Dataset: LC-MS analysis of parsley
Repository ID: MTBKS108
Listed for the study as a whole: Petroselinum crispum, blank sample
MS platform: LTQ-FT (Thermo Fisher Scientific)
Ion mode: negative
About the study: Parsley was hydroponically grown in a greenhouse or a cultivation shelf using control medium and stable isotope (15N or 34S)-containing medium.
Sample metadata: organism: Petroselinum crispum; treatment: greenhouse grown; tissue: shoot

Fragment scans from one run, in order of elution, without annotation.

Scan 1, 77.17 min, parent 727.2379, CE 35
mass	norm. int.
292.8694	44
353.2755	109
371.2028	92
395.2483	134
409.0825	78
414.9813	95
457.1899	93
489.2265	107
501.3090	1000
515.3622	123
519.0745	69
533.3392	106
537.1878	86
547.7346	50
551.2538	852
662.9970	98
683.3502	72
709.2446	169

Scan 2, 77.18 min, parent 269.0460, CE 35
mass	norm. int.
148.9863	226
150.9965	172
159.0376	49
181.1370	84
182.1973	50
183.0847	118
185.1516	53
197.1153	73
201.0100	220
207.2224	32
209.0934	42
223.0727	55
224.2622	87
225.0986	1000
226.0763	80
227.0088	185
241.1139	54
251.1752	146

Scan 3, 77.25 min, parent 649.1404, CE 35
mass	norm. int.
313.2375	11
396.3048	23
406.2414	12
422.7158	17
481.0619	21
566.9683	12
588.2106	32
602.9064	22
604.6298	84
605.2501	1000
607.4493	34
621.4199	23
630.4033	57
631.9389	17

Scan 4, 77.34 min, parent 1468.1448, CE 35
mass	norm. int.
1285.4779	31
1295.6218	156
1310.1284	63
1327.6931	25
1350.8860	39
1362.5240	20
1365.4102	22
1409.9469	19
1427.8065	19
1428.4642	98
1432.3654	174
1436.9067	43
1438.2216	1000
1442.4545	95
1443.1339	208
1446.7970	261
1447.4111	102
1452.8717	110

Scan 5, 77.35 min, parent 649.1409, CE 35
mass	norm. int.
334.3872	18
397.3146	11
545.3616	24
559.2831	12
605.2838	1000
607.2349	16

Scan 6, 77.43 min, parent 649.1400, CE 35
mass	norm. int.
588.3895	15
605.1996	1000

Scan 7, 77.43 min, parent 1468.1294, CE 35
mass	norm. int.
1285.5303	36
1289.5195	29
1295.4697	166
1310.0880	63
1350.4399	26
1351.0596	33
1362.3857	21
1365.5359	25
1422.1700	28
1428.3064	143
1432.3772	166
1436.9740	63
1437.6166	20
1438.2607	1000
1440.8528	33
1442.8965	273
1446.9752	315
1452.7850	117

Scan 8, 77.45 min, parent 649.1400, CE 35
mass	norm. int.
241.0882	18
242.9514	50
268.9619	24
272.0053	18
283.3084	24
298.0176	22
368.7209	18
520.1423	20
555.8834	25
587.5829	73
591.4444	33
603.5572	39
605.2011	122
606.2764	1000
608.5665	16
621.0082	23
630.8697	26
631.5974	84

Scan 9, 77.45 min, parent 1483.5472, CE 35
mass	norm. int.
1028.9193	1000
1348.0586	742
1453.4774	900

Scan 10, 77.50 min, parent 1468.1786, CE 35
mass	norm. int.
1285.6083	24
1289.6350	22
1295.5321	167
1310.1947	78
1351.1034	37
1365.5604	26
1422.1327	25
1427.7777	26
1428.4175	73
1432.3641	151
1436.4961	20
1437.1029	52
1438.2516	1000
1439.1527	30
1441.0660	25
1442.9410	253
1446.9907	345
1452.7565	86

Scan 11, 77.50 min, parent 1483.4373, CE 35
mass	norm. int.
1038.6713	171
1310.5757	689
1440.7820	120
1453.6404	1000
1462.1188	286

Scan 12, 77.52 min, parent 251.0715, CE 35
mass	norm. int.
116.9255	127
153.1152	51
161.0368	59
163.0498	139
174.0952	54
179.0253	104
180.1620	61
181.2258	169
205.9281	92
207.0933	630
208.0798	227
209.0640	259
222.1189	672
223.1275	1000
224.1876	155
233.1600	120

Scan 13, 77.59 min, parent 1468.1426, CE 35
mass	norm. int.
1285.5267	21
1289.5671	20
1295.5476	169
1310.2039	74
1350.8433	47
1362.5443	24
1409.6265	19
1422.2440	37
1424.3662	21
1428.3827	129
1432.2958	163
1433.2281	34
1436.9442	62
1438.2588	1000
1440.8763	24
1442.8961	264
1446.9822	320
1452.8541	107

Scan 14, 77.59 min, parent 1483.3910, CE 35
mass	norm. int.
825.3684	174
1255.4078	263
1257.7126	249
1358.2600	603
1453.0665	1000
1464.6925	381

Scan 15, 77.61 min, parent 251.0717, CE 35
mass	norm. int.
100.9569	46
125.1114	46
149.1315	86
191.2078	88
192.1598	86
193.2153	50
193.8532	84
205.9125	116
207.0863	1000
208.2261	632
209.0456	286
215.0648	46
222.0324	291
223.0894	949
231.8932	73
233.0595	88
235.0041	123

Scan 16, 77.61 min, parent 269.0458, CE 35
mass	norm. int.
149.0463	255
150.9566	115
159.0935	54
181.1395	109
183.0252	162
195.0992	33
195.9571	26
197.1408	114
201.0814	234
207.1745	18
211.1965	21
223.1416	54
225.0126	1000
226.0431	97
227.1292	201
241.0695	56
251.2666	90
253.2117	33

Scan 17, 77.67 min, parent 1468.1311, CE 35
mass	norm. int.
1295.5967	173
1309.7400	16
1310.4153	64
1327.9973	26
1350.7212	34
1362.6483	19
1365.4799	31
1415.9288	16
1422.4105	30
1426.4960	16
1428.2668	98
1432.3462	151
1437.1407	85
1438.2493	1000
1440.9998	31
1442.9406	264
1446.9989	313
1452.8962	106

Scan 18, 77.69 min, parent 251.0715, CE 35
mass	norm. int.
96.9382	46
112.9799	60
148.8971	53
162.1788	98
179.1942	157
181.2279	149
193.1224	48
195.0981	111
205.1324	59
206.0416	244
207.1781	725
208.0558	554
209.2275	141
214.9412	93
222.1607	290
223.1226	1000
232.7920	169
235.2196	145

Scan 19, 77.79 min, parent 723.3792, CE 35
mass	norm. int.
255.2060	43
256.2911	17
380.8382	17
397.2422	80
410.0722	18
415.3169	48
425.1317	16
599.1147	17
622.2628	23
648.7899	38
651.4936	24
663.5263	18
677.1437	1000
678.0753	28
678.9936	65
687.4505	23
704.4916	19
705.3501	23

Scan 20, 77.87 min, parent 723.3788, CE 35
mass	norm. int.
255.2966	24
256.3034	25
397.1834	130
415.1938	15
529.1222	12
663.3613	11
677.1744	1000
678.4780	54
679.3707	35
685.7618	16
705.3170	49

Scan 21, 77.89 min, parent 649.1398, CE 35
mass	norm. int.
520.4352	16
558.3820	11
565.1940	17
575.5439	10
601.5009	11
605.2123	1000
607.1416	29
613.4111	22
630.3389	57
631.5319	26
639.5396	29

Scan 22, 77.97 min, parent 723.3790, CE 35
mass	norm. int.
256.2782	35
397.1981	89
415.2471	16
677.2369	1000
679.1578	19
703.5467	26
704.5308	13
705.3328	21

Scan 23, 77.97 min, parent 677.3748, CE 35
mass	norm. int.
235.1634	51
279.1866	69
287.1358	46
305.2907	47
397.2344	1000
415.2496	373
445.4459	11
612.9743	25
631.0850	21
632.9088	30

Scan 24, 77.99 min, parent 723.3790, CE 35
mass	norm. int.
236.2167	17
315.1590	20
338.9930	32
397.1060	73
398.1795	112
455.2397	39
501.5245	19
537.6025	29
547.7604	20
561.2247	20
573.7656	24
664.5364	39
677.7101	259
678.3571	1000
686.6448	18
690.1445	23
692.4021	22
705.1769	46

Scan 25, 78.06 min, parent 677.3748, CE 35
mass	norm. int.
213.1895	20
234.9780	43
253.1121	28
279.3485	40
287.0295	68
305.1696	61
323.2635	22
397.0763	1000
415.1450	461
421.3996	14
486.5740	20
613.2998	32
615.6545	25
617.1929	61
631.0248	20
633.4407	33
641.2560	53
650.8251	26

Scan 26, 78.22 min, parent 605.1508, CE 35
mass	norm. int.
269.0517	1000
311.1121	40
401.1329	11
443.1475	67
455.1705	21
473.2455	369
545.1151	310
563.1660	735
587.3593	11

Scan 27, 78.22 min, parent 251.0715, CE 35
mass	norm. int.
105.0843	63
146.1218	57
165.1494	40
173.8529	46
178.1493	52
181.0631	106
191.1396	66
202.0801	59
206.0532	54
207.0446	682
208.2277	207
209.1360	89
214.8232	108
222.1329	482
223.0633	751
233.2811	1000
235.0094	140
236.1649	66

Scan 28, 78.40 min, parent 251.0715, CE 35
mass	norm. int.
80.0238	80
101.0290	79
131.1748	76
136.8546	76
163.0526	62
165.0777	112
179.1287	213
181.1550	93
195.1180	102
207.2093	563
208.1891	300
209.2181	444
222.0517	533
223.1478	1000
231.1520	61
233.1811	414
235.0840	243
236.1657	71

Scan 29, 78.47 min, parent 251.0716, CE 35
mass	norm. int.
149.1184	344
152.1159	58
163.0368	124
165.1444	69
176.9686	68
179.1473	284
193.1872	203
205.9849	220
207.1509	706
208.1682	660
209.0877	278
221.0944	72
222.1074	655
223.1963	1000
224.1391	71
233.1264	363
235.0836	70
236.0810	73

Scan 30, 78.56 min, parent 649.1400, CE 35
mass	norm. int.
269.0582	17
315.1928	12
325.7382	22
470.4771	22
484.8134	19
493.4766	14
562.9867	38
566.0981	20
578.3289	31
585.3847	36
587.6755	12
588.3261	46
589.6609	16
602.1894	63
603.2646	34
605.1927	1000
630.0458	25
631.1181	32

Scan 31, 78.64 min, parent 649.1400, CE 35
mass	norm. int.
313.0021	27
366.8546	21
502.5809	13
512.7640	25
549.1218	18
564.8823	17
585.1943	18
587.6849	20
589.2293	16
591.5281	16
602.0350	30
603.2053	46
605.1498	1000
607.5230	22
619.7580	19
630.1513	16
631.6594	27
635.0312	20

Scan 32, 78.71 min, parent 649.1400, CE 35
mass	norm. int.
605.1343	1000

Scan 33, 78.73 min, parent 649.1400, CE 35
mass	norm. int.
246.1215	28
319.9340	60
324.8017	13
416.7672	16
436.2587	13
469.8435	15
512.4528	27
559.4673	28
569.2123	13
581.4150	21
585.3328	17
587.9615	14
604.3138	44
606.1372	1000
607.8107	23
618.5347	13
631.4741	53
635.4578	13

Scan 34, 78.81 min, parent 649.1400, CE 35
mass	norm. int.
303.2821	12
444.5300	13
457.0178	10
485.0914	56
584.5504	13
587.2806	22
598.5704	21
604.2553	11
605.2407	122
606.1474	1000
606.8604	16
608.1791	19
614.4884	17
628.0588	15
630.2281	10
632.2820	47

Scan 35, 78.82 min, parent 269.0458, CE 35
mass	norm. int.
149.0146	330
150.9064	255
159.1880	42
181.0414	155
183.0847	159
185.0251	82
195.9398	48
196.8766	109
201.0902	330
202.0903	42
207.1998	35
209.1666	39
223.0124	81
225.2359	1000
227.1153	210
241.2000	98
250.1826	37
251.2010	286

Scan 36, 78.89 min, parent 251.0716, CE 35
mass	norm. int.
87.9720	36
88.8614	52
107.9477	55
130.0743	34
137.0461	92
146.0343	43
148.8671	36
179.0278	46
180.1345	54
191.2011	41
193.1467	136
204.2486	35
207.2173	1000
208.1588	200
209.0732	90
221.9599	152
223.1376	376
233.2657	110

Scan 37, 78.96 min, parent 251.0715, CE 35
mass	norm. int.
137.1356	168
143.1292	72
145.8259	180
166.1263	70
179.2151	292
189.1740	123
192.2462	190
193.1794	434
202.9350	101
205.2605	150
206.1802	145
207.1361	988
208.1924	434
222.0922	544
223.2252	1000
233.1434	225
235.0064	214
236.2453	125

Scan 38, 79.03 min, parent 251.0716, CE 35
mass	norm. int.
87.0607	47
111.1494	77
137.1804	88
161.1756	84
167.1069	62
179.0499	271
193.1950	218
193.9912	126
205.1107	183
207.1393	620
208.0723	477
215.0727	46
220.9476	53
221.9694	169
223.1007	1000
223.7877	77
233.0833	398
235.1117	109

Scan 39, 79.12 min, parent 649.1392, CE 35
mass	norm. int.
196.2142	12
223.1860	12
269.1834	17
313.0677	26
369.2785	23
398.1613	13
417.0802	29
505.0539	20
551.2395	16
569.4692	19
586.6733	21
588.2492	23
604.6295	115
605.3615	1000
606.2582	29
613.3698	17
630.9281	32
631.5967	37

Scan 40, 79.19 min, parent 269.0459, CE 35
mass	norm. int.
148.9344	329
151.1157	131
159.0936	68
180.0698	43
181.1350	95
183.0102	106
184.9483	44
197.0509	71
201.0509	196
207.0140	29
223.1644	32
225.0062	1000
226.1357	128
227.0860	246
241.1492	71
250.2915	36
251.2287	93
254.1477	24

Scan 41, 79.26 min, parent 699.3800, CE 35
mass	norm. int.
306.3123	14
397.1978	84
415.1644	10
418.8575	15
445.2261	15
570.6536	10
652.5046	44
653.2603	1000
655.0630	20
667.4300	10
680.2448	10
683.7213	11
691.4088	11

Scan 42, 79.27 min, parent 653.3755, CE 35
mass	norm. int.
235.1094	57
253.3064	11
287.2057	46
305.1057	87
323.1291	13
324.8747	16
397.1452	1000
415.1276	353
609.3416	15

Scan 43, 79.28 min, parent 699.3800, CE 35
mass	norm. int.
269.1962	20
279.2808	18
391.2172	22
397.1590	50
398.2131	61
400.0404	18
445.0455	17
463.6948	20
499.4344	17
501.5055	21
636.4593	19
643.7872	30
653.1849	248
654.1152	1000
656.3588	19
681.3151	76
682.3639	26
684.9981	21

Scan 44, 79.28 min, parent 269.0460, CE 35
mass	norm. int.
149.0765	238
151.0928	83
159.0351	25
181.0776	112
183.1589	157
196.1050	23
197.1505	79
198.2373	29
201.1136	165
207.2620	35
213.1821	26
223.1683	26
224.2335	54
225.1235	1000
227.0777	229
240.9499	65
250.1534	45
251.1439	119

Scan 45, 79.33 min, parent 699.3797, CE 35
mass	norm. int.
397.2847	85
415.1917	20
653.1846	1000
681.3882	12

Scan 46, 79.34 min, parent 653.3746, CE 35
mass	norm. int.
235.1059	52
253.1685	12
287.1807	41
305.0945	48
323.0887	13
397.1519	1000
415.1613	310

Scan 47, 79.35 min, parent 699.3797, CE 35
mass	norm. int.
298.7199	22
397.3800	41
398.1426	31
412.3659	14
449.1351	36
467.3640	69
527.5271	25
570.1573	13
628.1150	14
636.0399	15
641.3497	50
653.2181	315
654.2422	1000
655.5918	20
681.3690	86
682.3539	30
683.2182	12
685.6657	20

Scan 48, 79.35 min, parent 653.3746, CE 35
mass	norm. int.
235.2367	64
236.0385	25
255.3028	15
287.1086	51
288.1956	14
305.1816	78
306.1164	32
397.1666	1000
398.2090	809
415.1153	282
416.2088	296
608.1821	16
636.4678	10

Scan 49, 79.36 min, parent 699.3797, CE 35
mass	norm. int.
248.9640	14
329.1155	14
399.3177	22
445.3608	17
449.1481	21
483.4096	16
507.2101	16
515.0735	13
549.1096	19
572.8587	18
596.3414	19
655.1601	1000
658.3127	15
671.5074	19
681.1395	124
682.2908	20
683.5818	29
684.6022	26

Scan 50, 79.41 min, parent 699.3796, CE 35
mass	norm. int.
397.1790	71
415.1784	19
653.1915	1000

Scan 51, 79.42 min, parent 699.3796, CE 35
mass	norm. int.
279.2545	27
347.2615	27
367.3236	42
397.2900	108
398.1088	25
415.2652	29
449.2711	51
450.1310	29
467.3243	129
604.1990	34
653.2409	1000
654.3161	759
655.2868	26
662.0621	23
668.3857	39
681.4221	362
682.4037	107
684.4410	32

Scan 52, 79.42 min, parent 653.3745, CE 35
mass	norm. int.
235.1090	58
253.1671	15
255.3112	13
287.1117	39
305.1830	66
397.1371	1000
415.2256	339

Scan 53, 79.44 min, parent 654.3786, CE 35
mass	norm. int.
235.1042	63
236.1021	26
252.9508	15
287.0328	43
288.2029	12
305.2712	71
306.1600	27
397.1550	1000
398.2212	583
415.1859	324
416.2145	260
636.3517	16

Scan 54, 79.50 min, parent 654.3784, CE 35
mass	norm. int.
235.0204	91
236.0936	34
253.2690	22
287.1338	60
288.2715	21
305.1100	67
306.1388	42
378.9036	10
397.0798	1000
398.1036	902
415.1821	358
416.2524	302
635.4410	12

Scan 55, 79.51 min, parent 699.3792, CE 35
mass	norm. int.
340.7481	39
399.4482	33
415.3242	31
449.4393	28
461.1694	25
527.3307	23
588.9845	21
616.9621	52
628.6359	22
646.0477	76
653.1063	129
653.9727	86
655.2854	1000
671.5434	38
680.7559	27
683.4191	81
685.8115	52
691.9039	27

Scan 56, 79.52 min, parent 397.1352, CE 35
mass	norm. int.
125.0561	82
143.0708	111
156.9645	42
160.9188	135
178.9601	116
217.1397	108
221.0783	73
235.0800	1000
245.1870	94
253.0951	148
277.1870	237
287.1517	178
305.2054	179
323.0956	232
335.1298	46
353.2282	88
361.2651	465
379.1349	373

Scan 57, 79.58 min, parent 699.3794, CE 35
mass	norm. int.
249.9658	86
377.4257	53
397.2169	80
399.1658	105
419.0820	142
447.4092	84
451.1571	69
468.3373	59
507.4825	65
617.3349	69
633.3015	77
641.4222	136
643.3549	67
655.2726	1000
681.0930	273
682.4124	64
683.3480	248
685.3785	93

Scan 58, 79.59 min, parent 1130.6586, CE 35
mass	norm. int.
476.1689	802
844.6930	181
855.5878	383
922.5961	343
1094.2604	377
1100.6007	1000

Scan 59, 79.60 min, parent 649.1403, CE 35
mass	norm. int.
268.9970	13
301.2880	11
305.0206	14
341.2249	13
366.2098	12
368.7856	15
559.0587	14
588.1497	29
589.6251	25
605.1694	1000
607.1746	50
609.2148	11
621.2550	15
629.1707	32
631.3851	40

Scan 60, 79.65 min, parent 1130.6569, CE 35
mass	norm. int.
369.2462	81
476.3651	1000
737.6498	195
843.5815	99
849.7584	73
1007.1544	215
1014.1580	157
1112.2783	375
